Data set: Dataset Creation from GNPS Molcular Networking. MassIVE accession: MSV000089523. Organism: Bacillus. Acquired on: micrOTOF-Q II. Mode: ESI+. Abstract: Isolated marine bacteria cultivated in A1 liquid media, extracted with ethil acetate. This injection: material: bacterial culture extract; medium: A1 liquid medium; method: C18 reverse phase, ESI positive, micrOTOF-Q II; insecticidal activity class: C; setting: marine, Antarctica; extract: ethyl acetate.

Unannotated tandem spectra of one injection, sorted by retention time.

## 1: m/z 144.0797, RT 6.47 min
big peaks at m/z 112.016	113.025	115.050	117.051	129.042.
mid-size peaks at m/z 114.032	127.006.
small peaks at m/z 97.975.

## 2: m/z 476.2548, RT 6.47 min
big peaks at m/z 249.116	290.147.
mid-size peaks at m/z 91.052	113.030	120.078	130.036	144.082	251.118	338.092	413.058	460.161.
small peaks at m/z 101.063	250.134	437.134.

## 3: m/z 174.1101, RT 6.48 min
big peaks at m/z 115.052	144.079.
mid-size peaks at m/z 116.056	117.058	130.055	145.080.
small peaks at m/z 89.032	91.055	102.051	104.048	125.055	129.046	142.070	143.078.

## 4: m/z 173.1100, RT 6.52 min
big peaks at m/z 115.055	117.057	144.081.
mid-size peaks at m/z 91.051	102.045	103.050	116.054	143.075	145.087.
small peaks at m/z 101.030	118.066	128.045	129.048.

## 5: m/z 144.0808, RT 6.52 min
big peaks at m/z 91.056	102.041	112.015	113.032	115.045	116.058	117.057	128.046	129.046	144.085.
mid-size peaks at m/z 103.047	126.036.
small peaks at m/z 88.990	90.078.

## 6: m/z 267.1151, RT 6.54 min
big peaks at m/z 97.059	106.059	108.059	117.062	129.051	130.064	131.060	158.059	267.113.
mid-size peaks at m/z 103.052	121.053	132.060	251.101	265.102.

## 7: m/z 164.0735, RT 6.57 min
big peaks at m/z 95.031	96.034	120.046.
mid-size peaks at m/z 108.077	109.012	110.013	122.067	124.069	136.069	137.078	146.054.
small peaks at m/z 93.052	106.061	134.075.

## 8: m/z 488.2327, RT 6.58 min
big peaks at m/z 144.081	298.115.
mid-size peaks at m/z 145.081	316.127.
small peaks at m/z 118.065	125.071	130.056	196.085	275.151	314.113	360.090	397.014	430.257	471.286.

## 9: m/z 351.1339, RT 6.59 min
big peaks at m/z 98.063	130.060	144.073	293.135	307.163	332.164	333.123	334.142	335.131.
mid-size peaks at m/z 101.000	131.035	145.083	289.098	315.138.

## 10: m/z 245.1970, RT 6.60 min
big peaks at m/z 91.051	103.066	115.050	130.063	132.102.
mid-size peaks at m/z 95.061	97.070	97.965	105.077	111.005	121.057	132.039	153.053	154.055.

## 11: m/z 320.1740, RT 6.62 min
big peaks at m/z 320.170.
mid-size peaks at m/z 136.063	290.161.
small peaks at m/z 103.054	119.035	123.077	144.076	148.066	252.115	264.102	289.105	291.158	302.158	318.158.

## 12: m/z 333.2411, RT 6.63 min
big peaks at m/z 91.048	123.076	144.078	269.135	279.089	315.171.
mid-size peaks at m/z 95.044	103.050	117.101	138.028	260.099	271.105	299.127	302.153.

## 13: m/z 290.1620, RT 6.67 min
big peaks at m/z 130.064	136.063	290.162.
mid-size peaks at m/z 103.051	109.049	144.080	272.080	288.136.
small peaks at m/z 118.078	121.087	129.043	133.047	137.058	273.125.

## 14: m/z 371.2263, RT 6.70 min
big peaks at m/z 98.066	124.069	125.110	144.080	222.143	261.066	280.060	286.137	318.084	324.170	329.174	342.142	354.147	356.106.

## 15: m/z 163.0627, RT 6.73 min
big peaks at m/z 104.049	105.063	108.040	115.054	120.047.
mid-size peaks at m/z 95.026	107.067	109.074.
small peaks at m/z 106.093.

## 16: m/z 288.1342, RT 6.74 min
big peaks at m/z 130.063.
mid-size peaks at m/z 115.052	131.068	144.076.
small peaks at m/z 103.057	105.063	107.048	117.056	119.040	136.058	145.099	269.124	272.124	286.115.

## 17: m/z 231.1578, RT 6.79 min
big peaks at m/z 115.053	117.063	143.073	144.080.
mid-size peaks at m/z 91.051	100.074	116.057	118.065	145.084.
small peaks at m/z 103.052	127.053	128.052	132.080	155.061.

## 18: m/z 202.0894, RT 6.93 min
big peaks at m/z 98.088	103.059	115.060	116.053	117.054	118.064	130.063	143.070.
mid-size peaks at m/z 93.065	104.047	114.093	116.096	122.056	136.086.

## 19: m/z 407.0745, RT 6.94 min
big peaks at m/z 125.071	131.066	162.088	275.119	279.078	300.138	317.103	328.174	343.124	344.094	345.161	387.173	391.154	405.148.

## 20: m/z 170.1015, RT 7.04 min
big peaks at m/z 100.066	115.051.
mid-size peaks at m/z 96.040	96.996	98.103	101.082	102.047	116.045	117.045	126.038	130.083	133.047	143.073	155.071.

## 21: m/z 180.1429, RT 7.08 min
big peaks at m/z 115.055.
mid-size peaks at m/z 94.062	108.079	121.060.
small peaks at m/z 89.031	116.058	118.061	132.065	136.075	137.080.

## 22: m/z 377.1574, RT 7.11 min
big peaks at m/z 345.130	377.155.
mid-size peaks at m/z 346.135.
small peaks at m/z 216.087.

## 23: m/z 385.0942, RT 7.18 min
big peaks at m/z 115.053.
mid-size peaks at m/z 116.055	143.046	144.068	160.054	383.156.
small peaks at m/z 105.033	159.023	251.102	275.136	279.119	313.111	366.183	367.149.

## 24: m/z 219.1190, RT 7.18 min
big peaks at m/z 103.052	104.049	115.052	117.056	120.079	132.068.
mid-size peaks at m/z 91.049	105.066	116.050	118.060	130.065	131.062	159.090	160.078.

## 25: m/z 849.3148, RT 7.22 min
big peaks at m/z 315.041	589.195	590.196	591.201	592.201	610.186.
mid-size peaks at m/z 286.048	298.099	316.033	334.055	363.061	372.069	630.231	631.229.

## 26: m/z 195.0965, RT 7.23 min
big peaks at m/z 124.039.
mid-size peaks at m/z 115.059	116.060.
small peaks at m/z 93.037	105.048	107.062	109.068	122.058	124.117	125.031	133.076	134.085	135.041	179.065.

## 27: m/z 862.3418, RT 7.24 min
big peaks at m/z 321.071	359.095	361.088	412.844	538.608	573.162	602.225	603.226	604.203	605.237	606.177	645.229.
mid-size peaks at m/z 296.084	472.142.

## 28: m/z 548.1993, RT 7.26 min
big peaks at m/z 104.041	120.077	261.122	262.129	283.103	284.107	285.100	286.139	287.131	288.093	290.129	315.052	333.052	529.223.

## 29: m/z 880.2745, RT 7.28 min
big peaks at m/z 315.057	333.050	361.041	362.054	363.063	366.065	374.082	375.070	575.146	576.152	611.157	622.174	623.174	624.147.

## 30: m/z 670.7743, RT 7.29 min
big peaks at m/z 261.115	280.113	319.023	333.054	335.082	341.108	362.140	377.185	381.118	386.187	410.063	517.186	563.224	669.211.

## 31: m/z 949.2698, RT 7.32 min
big peaks at m/z 334.057	335.044	336.062	429.037	430.039	431.061	432.089	450.059	471.050	576.156	690.164	691.181	693.184	710.185.

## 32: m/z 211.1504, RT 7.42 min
big peaks at m/z 98.052	114.091	115.057.
mid-size peaks at m/z 109.084	112.026	113.068	125.071	127.083	138.126	154.074.
small peaks at m/z 97.066	108.082	137.070	153.071.

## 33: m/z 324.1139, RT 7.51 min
big peaks at m/z 97.024	107.018	117.077	132.081	144.079	276.153	322.141.
mid-size peaks at m/z 115.052	129.057	158.095	167.070	169.072	305.136	306.113.

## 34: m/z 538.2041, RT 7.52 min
big peaks at m/z 100.070	324.097	328.077	359.129	492.191	536.193	538.208.
mid-size peaks at m/z 330.058	352.151	463.124	501.255	503.239	511.174	522.221.

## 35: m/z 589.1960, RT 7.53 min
big peaks at m/z 276.125	291.138	300.130	310.109	322.103	326.131	328.120	335.139	353.269	360.158	361.117	493.198	571.269	587.204.

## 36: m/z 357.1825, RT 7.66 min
big peaks at m/z 144.081	357.180.
mid-size peaks at m/z 100.073	117.065.
small peaks at m/z 96.077	108.083	109.074	118.073	127.037	143.070	226.116	328.170	340.178	355.169.

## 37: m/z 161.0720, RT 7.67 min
big peaks at m/z 107.074	115.130	118.045	161.073.
mid-size peaks at m/z 72.995	91.046	104.051	108.037	115.055	131.051.

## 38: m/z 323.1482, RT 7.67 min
big peaks at m/z 117.063	144.080	287.124	305.151.
mid-size peaks at m/z 97.022	105.061	115.053	118.063	143.074	145.086	288.125	306.162	321.180.
small peaks at m/z 91.046.

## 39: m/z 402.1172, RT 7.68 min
big peaks at m/z 144.074	270.077	271.094	279.112	287.094	288.117	297.196	345.233	349.164	357.147	367.145	383.133	386.183	400.177.

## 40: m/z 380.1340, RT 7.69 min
big peaks at m/z 103.050	131.046	159.044	361.192	362.169	378.163.
mid-size peaks at m/z 97.028	107.049	144.072	278.081	280.102	290.120	324.127	345.131.

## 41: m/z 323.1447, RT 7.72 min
big peaks at m/z 117.068	144.078	287.121	305.138.
mid-size peaks at m/z 115.055	118.058	128.059	143.070	145.082	306.145.
small peaks at m/z 116.054	130.060	288.131	307.130.

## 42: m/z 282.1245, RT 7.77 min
big peaks at m/z 130.063	282.124.
mid-size peaks at m/z 103.051	131.065.
small peaks at m/z 115.053	116.059	117.058	118.059	125.068	140.051	141.045	153.065	157.079	254.121.

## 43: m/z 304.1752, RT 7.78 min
big peaks at m/z 304.176.
mid-size peaks at m/z 136.067.
small peaks at m/z 92.056	100.072	101.049	102.085	115.055	119.036	130.064	137.055	144.079	148.066	285.135	286.119.

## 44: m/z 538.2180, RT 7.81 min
big peaks at m/z 310.060	510.214	538.215.
mid-size peaks at m/z 265.150	297.125	299.120	328.067	329.117	474.186	478.178	492.204	511.216	520.197	536.217.

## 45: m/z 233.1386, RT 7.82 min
big peaks at m/z 102.038	102.091	103.047	114.093	130.063	131.064	133.053	149.072.
mid-size peaks at m/z 88.948	93.058	106.072	114.031	117.050	132.049.

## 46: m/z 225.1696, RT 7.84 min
big peaks at m/z 91.051	98.042	104.044	109.064	113.101	115.058	116.059.
mid-size peaks at m/z 96.071	105.051	117.055	126.037	127.071	128.046	144.071.

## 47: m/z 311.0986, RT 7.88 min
big peaks at m/z 91.048	95.029	109.090	117.071	118.058	134.054	267.073	293.087	294.119	295.143	309.152.
mid-size peaks at m/z 158.061	202.184	271.118.

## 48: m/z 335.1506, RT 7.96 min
big peaks at m/z 335.154.
small peaks at m/z 103.028	105.034	117.062	123.077	149.046	181.079	258.067	270.116	271.146	294.135	318.166	319.163	333.143.

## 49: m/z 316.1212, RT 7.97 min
big peaks at m/z 94.058	103.051	116.056	125.071	130.060	143.070	284.103	288.124	298.164	299.118	314.194	316.122.
mid-size peaks at m/z 283.119	297.147.

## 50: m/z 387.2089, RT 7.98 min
big peaks at m/z 129.054	130.064	280.122	323.135	385.165.
mid-size peaks at m/z 111.056	112.080	119.095	162.073	267.125	302.115	312.134	312.235	371.169.

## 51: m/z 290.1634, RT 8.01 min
big peaks at m/z 91.056	115.049	117.066	144.077	271.136.
mid-size peaks at m/z 103.054	105.047	108.079	119.031	119.077	130.068	148.080	158.076	272.095.

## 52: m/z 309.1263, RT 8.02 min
big peaks at m/z 309.123.
mid-size peaks at m/z 93.058	131.066	279.105	292.129	293.144.
small peaks at m/z 103.051	117.044	122.059	262.085	263.136	265.078	277.122	291.126.

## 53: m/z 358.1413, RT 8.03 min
big peaks at m/z 117.069	144.084	356.155.
mid-size peaks at m/z 100.079	103.051	118.059	124.073	143.082	283.134	314.165	323.173	324.119	330.208	342.145.

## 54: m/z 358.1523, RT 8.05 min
big peaks at m/z 117.075	144.079.
mid-size peaks at m/z 100.072	115.048	129.051	130.072	145.092	294.109	313.182	323.179	325.161	339.042	341.164	356.194.

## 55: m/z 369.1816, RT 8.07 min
big peaks at m/z 100.073	127.038	367.183	369.184.
mid-size peaks at m/z 139.962	144.079	162.072	251.080	265.095	278.116	282.105	307.195	346.061	356.404.

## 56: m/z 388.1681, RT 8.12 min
big peaks at m/z 324.169.
mid-size peaks at m/z 144.083	325.175	356.102	372.132	386.190	388.172.
small peaks at m/z 103.053	117.064	130.067	280.144	312.141	343.116	369.167.

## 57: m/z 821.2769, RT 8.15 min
big peaks at m/z 264.101	821.274.
mid-size peaks at m/z 265.097	347.135	628.226	629.238.
small peaks at m/z 135.056	137.017	301.131	348.137	566.240	611.222	660.232	685.266.

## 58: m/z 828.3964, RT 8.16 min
big peaks at m/z 553.228	570.231	571.235.
mid-size peaks at m/z 297.084	452.156	523.228	524.239	554.231	555.238	572.244	573.243.
small peaks at m/z 295.079	336.094	470.158.

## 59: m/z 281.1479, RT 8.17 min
big peaks at m/z 91.049	96.048	108.067	115.056	117.072	130.069	132.031	144.076	242.065	263.093	264.100	265.092	268.112	279.108.

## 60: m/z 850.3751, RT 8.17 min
big peaks at m/z 592.222	593.243	594.196	595.235.
mid-size peaks at m/z 106.015	263.135	281.131	291.150	324.141	338.135	365.072	392.115	464.157	506.331.

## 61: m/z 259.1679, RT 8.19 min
big peaks at m/z 101.031	102.089.
mid-size peaks at m/z 99.016	112.076	115.051	129.025	129.101	132.077	241.157.
small peaks at m/z 94.062	110.060	120.075	123.056	144.072.

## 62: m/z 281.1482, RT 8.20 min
big peaks at m/z 117.064	123.067	124.107	125.075	130.062	262.070	265.140.
mid-size peaks at m/z 107.041	108.040	115.080	143.075	185.069	236.111	256.122.

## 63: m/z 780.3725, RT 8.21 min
big peaks at m/z 570.234	571.238.
mid-size peaks at m/z 313.082	452.155	523.229	553.227	572.248	573.230	591.228.
small peaks at m/z 424.159	442.163	470.166	524.221	614.256.

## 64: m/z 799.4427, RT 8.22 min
big peaks at m/z 541.283	542.275.
mid-size peaks at m/z 324.051	357.137	379.150	413.201	468.210	523.285	543.269	544.169	560.306	570.229	592.234	607.178.

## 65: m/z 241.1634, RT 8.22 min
big peaks at m/z 97.028	100.073	102.088	103.056	104.053	107.053	108.087	111.032	115.051	117.072	126.047	128.063	162.070	172.130.

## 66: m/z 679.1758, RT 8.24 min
big peaks at m/z 137.024	378.128	424.134	468.126	486.134	543.159.
mid-size peaks at m/z 275.094	379.132	425.131	469.127	487.135	679.170.
small peaks at m/z 288.117	544.152.

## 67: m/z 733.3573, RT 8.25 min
big peaks at m/z 523.221	524.222	564.249.
mid-size peaks at m/z 521.202	522.217	538.211	541.233	543.230	565.248.
small peaks at m/z 324.099	412.151	525.223	539.221	542.230.

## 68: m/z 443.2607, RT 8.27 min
big peaks at m/z 233.125	274.154.
mid-size peaks at m/z 121.064	234.120	267.114	298.075	301.109	307.044	352.178	381.097	393.093	426.186	427.126	428.179.

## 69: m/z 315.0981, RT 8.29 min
big peaks at m/z 144.081	315.102.
mid-size peaks at m/z 100.072	105.040	115.057	117.061	143.067	146.067	297.139	298.125.
small peaks at m/z 130.056	145.074	299.150	313.138.

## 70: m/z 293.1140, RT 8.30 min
big peaks at m/z 91.059	96.071	103.058	104.052	107.076	118.065	121.059	123.054	127.051	128.058	183.107	276.133	277.104	291.138.

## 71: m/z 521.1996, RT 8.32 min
big peaks at m/z 278.112	311.069	315.102	329.077	352.096	493.205	505.188	521.197.
mid-size peaks at m/z 144.087	310.099	330.089	506.162	516.230	519.234.

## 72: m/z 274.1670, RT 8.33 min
big peaks at m/z 136.059	274.166.
mid-size peaks at m/z 93.069	95.080	98.028	103.055	117.055	120.046	129.070	131.066	135.092	140.039	144.119	255.098.

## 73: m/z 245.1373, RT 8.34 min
big peaks at m/z 103.052	120.079.
mid-size peaks at m/z 98.053	154.074.
small peaks at m/z 91.050	93.065	104.054	105.066	112.028	121.082	125.067	137.071	153.068.

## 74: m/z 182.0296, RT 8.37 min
big peaks at m/z 110.002	111.016.
mid-size peaks at m/z 97.040	99.009	107.047	109.070	111.997	118.067	120.071	121.068	128.079	133.065	138.117	163.122.

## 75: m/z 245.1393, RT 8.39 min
big peaks at m/z 103.052	120.079.
mid-size peaks at m/z 98.053	154.075.
small peaks at m/z 91.048	104.055	105.066	112.030	121.083	125.069	137.072	153.066.

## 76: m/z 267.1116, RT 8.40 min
big peaks at m/z 94.029	265.108.
mid-size peaks at m/z 92.986	98.066	103.055	109.072	112.042	117.059	125.000	138.060	141.055	143.070	160.076	250.091.

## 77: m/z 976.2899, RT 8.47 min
big peaks at m/z 259.107	267.078	287.068	344.126	358.158	388.124	486.121	546.171	555.245	601.189	704.219	840.256	841.292	842.265.

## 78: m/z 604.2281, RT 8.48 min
big peaks at m/z 106.030	295.128	301.083	317.066	323.124	345.123	355.126	360.140	375.167	393.170	411.178	415.078	468.199	602.238.

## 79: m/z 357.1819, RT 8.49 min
big peaks at m/z 144.082.
mid-size peaks at m/z 100.072	117.069	127.039	145.082	357.184.
small peaks at m/z 115.053	116.056	118.063	132.079	143.073	339.200	355.177.

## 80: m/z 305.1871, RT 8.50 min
big peaks at m/z 115.053	117.060	143.063	144.080	287.134.
mid-size peaks at m/z 102.050	119.066	120.077	130.058	136.094	145.080	155.059	274.138	288.118.

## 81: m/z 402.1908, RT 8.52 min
big peaks at m/z 338.185	402.196.
mid-size peaks at m/z 312.143	339.191.
small peaks at m/z 97.071	103.052	144.079	252.874	282.120	359.161	365.133	384.170	384.868	385.191.

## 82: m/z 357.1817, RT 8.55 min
big peaks at m/z 127.037	144.081.
mid-size peaks at m/z 100.073	117.066	132.076	145.085	357.180.
small peaks at m/z 115.057	118.067	143.075	231.145.

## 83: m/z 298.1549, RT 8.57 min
big peaks at m/z 144.079	282.118	298.156.
mid-size peaks at m/z 109.077	110.080	117.069	132.046	143.068	155.081	279.134.
small peaks at m/z 95.051	115.058	130.067	279.880.

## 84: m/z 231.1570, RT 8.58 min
big peaks at m/z 91.050	103.056	115.052.
mid-size peaks at m/z 96.039	97.036	100.072	105.067	106.066	111.042	121.052	122.050	130.079	132.076	144.080.

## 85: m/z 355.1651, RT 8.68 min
big peaks at m/z 268.096	355.166.
mid-size peaks at m/z 97.066	100.073	117.064	130.067	144.079	164.089	256.106	269.099	339.157	353.141.
small peaks at m/z 285.128	323.150.

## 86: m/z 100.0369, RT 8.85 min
big peaks at m/z 60.627.
small peaks at m/z 75.821.

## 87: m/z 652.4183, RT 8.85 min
big peaks at m/z 635.381	644.867	652.413.
mid-size peaks at m/z 130.070	283.139	306.137	321.106	346.146	350.150	353.204	437.154	443.121	632.341	636.372.

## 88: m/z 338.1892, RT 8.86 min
big peaks at m/z 338.186.
mid-size peaks at m/z 117.069	144.073.
small peaks at m/z 103.040	116.054	127.058	145.062	278.691	291.113	305.135	320.202	321.172	322.170	336.174.

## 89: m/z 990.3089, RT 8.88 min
big peaks at m/z 560.195	697.224	855.286	990.302.
mid-size peaks at m/z 262.072	319.141	476.083	508.266	520.151	536.213	633.213	686.133	696.223	718.307.

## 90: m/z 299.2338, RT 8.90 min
big peaks at m/z 104.044	105.072	130.063	282.127	297.144.
mid-size peaks at m/z 107.074	109.100	117.060	126.034	139.062	257.125	263.127	280.140	281.168.

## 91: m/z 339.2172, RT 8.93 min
big peaks at m/z 115.052	124.041	144.074	267.166	275.124	310.145	320.158	321.154	322.104	323.161	337.172.
mid-size peaks at m/z 130.058	270.125	292.113.
